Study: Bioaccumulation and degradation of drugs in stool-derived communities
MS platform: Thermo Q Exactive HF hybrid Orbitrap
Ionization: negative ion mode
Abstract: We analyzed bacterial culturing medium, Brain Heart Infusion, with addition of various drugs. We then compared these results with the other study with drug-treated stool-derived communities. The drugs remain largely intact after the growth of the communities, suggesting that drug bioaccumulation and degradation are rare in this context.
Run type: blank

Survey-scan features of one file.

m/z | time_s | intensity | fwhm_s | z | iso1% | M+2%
249.019 | 98 | 4.5e4 | 24 | - | - | -
267.874 | 98 | 3.4e4 | 8 | - | - | -
231.087 | 98 | 3.1e4 | 3 | - | - | -
255.088 | 98 | 2.9e4 | 2 | - | - | -
119.024 | 98 | 2.8e4 | 3 | - | - | -
327.027 | 98 | 2.7e4 | 2 | - | - | -
142.992 | 98 | 2.7e4 | 2 | - | - | -
477.038 | 98 | 2.4e4 | 5 | - | - | -
415.040 | 98 | 2.3e4 | 2 | - | - | -
389.006 | 98 | 2.2e4 | 4 | - | - | -
139.986 | 98 | 2.1e4 | 3 | - | - | -
181.011 | 98 | 3.7e4 | 2 | - | - | -
391.023 | 98 | 3.2e4 | 8 | - | - | -
218.988 | 98 | 2.9e4 | 2 | - | - | -
449.044 | 98 | 2.8e4 | 2 | - | - | -
451.022 | 98 | 2.5e4 | 4 | - | - | -
411.046 | 98 | 2.5e4 | 5 | - | - | -
170.944 | 98 | 2.5e4 | 2 | - | - | -
423.029 | 98 | 2.2e4 | 4 | - | - | -
265.877 | 99 | 9.2e4 | 20 | - | - | -
329.006 | 99 | 3.6e4 | 3 | - | - | -
180.027 | 99 | 3.2e4 | 7 | - | - | -
377.024 | 99 | 3.1e4 | 8 | - | - | -
186.113 | 99 | 3.0e4 | 3 | - | - | -
143.034 | 99 | 2.5e4 | 3 | - | - | -
109.010 | 99 | 5.1e4 | 20 | - | - | -
265.011 | 99 | 4.3e4 | 17 | - | - | -
378.810 | 99 | 3.1e4 | 8 | - | - | -
168.886 | 99 | 3.1e4 | 5 | - | - | -
292.896 | 99 | 3.1e4 | 9 | - | - | -
333.038 | 99 | 2.7e4 | 3 | - | - | -
373.032 | 99 | 2.6e4 | 5 | - | - | -
481.050 | 99 | 2.5e4 | 3 | - | - | -
209.085 | 99 | 4.7e4 | 5 | - | - | -
267.026 | 99 | 3.2e4 | 11 | - | - | -
183.007 | 99 | 2.6e4 | 4 | - | - | -
119.946 | 100 | 3.0e4 | 5 | - | - | -
190.881 | 100 | 5.6e4 | 6 | - | - | -
329.026 | 100 | 3.1e4 | 7 | - | - | -
145.930 | 100 | 3.0e4 | 6 | - | - | -
